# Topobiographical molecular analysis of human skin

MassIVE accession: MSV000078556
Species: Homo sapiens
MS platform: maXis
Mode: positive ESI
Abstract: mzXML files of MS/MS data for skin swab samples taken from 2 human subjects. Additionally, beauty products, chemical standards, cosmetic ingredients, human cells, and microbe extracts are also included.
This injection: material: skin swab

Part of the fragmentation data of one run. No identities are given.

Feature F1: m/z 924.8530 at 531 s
m/z 265.251, Int. 10
m/z 321.922, Int. 11
m/z 433.946, Int. 10
m/z 603.536, Int. 43
m/z 604.536, Int. 33
m/z 605.548, Int. 100
m/z 606.551, Int. 48
m/z 607.558, Int. 11
m/z 677.972, Int. 12
m/z 789.992, Int. 13
m/z 887.802, Int. 20
m/z 888.802, Int. 10
m/z 922.009, Int. 81
m/z 923.011, Int. 33

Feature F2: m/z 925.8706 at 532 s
m/z 109.100, Int. 8
m/z 453.940, Int. 11
m/z 603.535, Int. 63
m/z 604.536, Int. 35
m/z 605.548, Int. 100
m/z 606.551, Int. 60
m/z 607.559, Int. 8
m/z 677.970, Int. 9
m/z 789.988, Int. 13
m/z 887.813, Int. 12
m/z 888.808, Int. 7
m/z 922.010, Int. 55
m/z 923.013, Int. 26
m/z 924.016, Int. 14

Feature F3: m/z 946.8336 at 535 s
m/z 133.100, Int. 35
m/z 143.105, Int. 39
m/z 198.992, Int. 35
m/z 271.207, Int. 41
m/z 295.262, Int. 43
m/z 323.254, Int. 57
m/z 339.287, Int. 100
m/z 604.532, Int. 78
m/z 631.565, Int. 46
m/z 645.541, Int. 74
m/z 661.530, Int. 37
m/z 663.552, Int. 39
m/z 757.095, Int. 48
m/z 943.459, Int. 37

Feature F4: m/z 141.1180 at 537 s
m/z 101.897, Int. 19
m/z 112.087, Int. 100
m/z 113.088, Int. 30
m/z 116.974, Int. 16
m/z 121.040, Int. 15

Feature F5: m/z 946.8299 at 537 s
m/z 95.087, Int. 39
m/z 135.114, Int. 37
m/z 254.896, Int. 39
m/z 323.252, Int. 36
m/z 324.255, Int. 67
m/z 577.324, Int. 33
m/z 604.542, Int. 42
m/z 605.551, Int. 100
m/z 606.555, Int. 64
m/z 631.597, Int. 39
m/z 661.538, Int. 33
m/z 721.512, Int. 36
m/z 850.744, Int. 31
m/z 944.716, Int. 33

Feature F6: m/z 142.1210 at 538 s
m/z 98.070, Int. 41
m/z 112.086, Int. 100
m/z 121.965, Int. 17
m/z 125.973, Int. 24

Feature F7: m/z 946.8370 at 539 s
m/z 95.083, Int. 47
m/z 135.121, Int. 49
m/z 143.143, Int. 47
m/z 167.143, Int. 51
m/z 227.060, Int. 47
m/z 309.120, Int. 51
m/z 323.258, Int. 82
m/z 340.290, Int. 49
m/z 604.547, Int. 71
m/z 606.553, Int. 100
m/z 607.556, Int. 91
m/z 631.568, Int. 47
m/z 645.538, Int. 58
m/z 646.566, Int. 58

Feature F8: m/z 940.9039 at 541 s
m/z 121.102, Int. 8
m/z 179.179, Int. 8
m/z 247.241, Int. 8
m/z 341.312, Int. 13
m/z 603.533, Int. 42
m/z 604.540, Int. 24
m/z 605.550, Int. 100
m/z 606.551, Int. 32
m/z 607.568, Int. 14
m/z 623.565, Int. 15
m/z 887.799, Int. 15
m/z 888.817, Int. 14
m/z 923.815, Int. 12
m/z 924.848, Int. 18

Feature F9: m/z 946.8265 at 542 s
m/z 95.082, Int. 7
m/z 97.104, Int. 7
m/z 121.098, Int. 8
m/z 149.137, Int. 8
m/z 302.176, Int. 6
m/z 397.197, Int. 7
m/z 605.544, Int. 9
m/z 606.552, Int. 9
m/z 608.552, Int. 11
m/z 645.547, Int. 7
m/z 646.549, Int. 8
m/z 662.549, Int. 8
m/z 889.818, Int. 9
m/z 946.813, Int. 100

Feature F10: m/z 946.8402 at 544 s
m/z 96.092, Int. 63
m/z 109.102, Int. 71
m/z 153.125, Int. 51
m/z 191.182, Int. 63
m/z 247.229, Int. 59
m/z 273.165, Int. 51
m/z 323.251, Int. 54
m/z 507.708, Int. 56
m/z 603.538, Int. 56
m/z 606.550, Int. 85
m/z 617.540, Int. 54
m/z 645.545, Int. 100
m/z 801.683, Int. 59
m/z 889.819, Int. 54

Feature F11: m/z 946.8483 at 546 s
m/z 93.068, Int. 63
m/z 123.942, Int. 57
m/z 137.135, Int. 74
m/z 265.260, Int. 100
m/z 291.323, Int. 69
m/z 324.257, Int. 91
m/z 339.290, Int. 60
m/z 604.540, Int. 94
m/z 605.550, Int. 77
m/z 607.563, Int. 63
m/z 661.547, Int. 80
m/z 662.580, Int. 97
m/z 890.814, Int. 60
m/z 944.506, Int. 97

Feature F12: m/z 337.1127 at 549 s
m/z 107.965, Int. 85
m/z 151.149, Int. 100
m/z 152.104, Int. 85
m/z 191.104, Int. 78
m/z 203.908, Int. 93
m/z 238.814, Int. 70
m/z 321.306, Int. 74
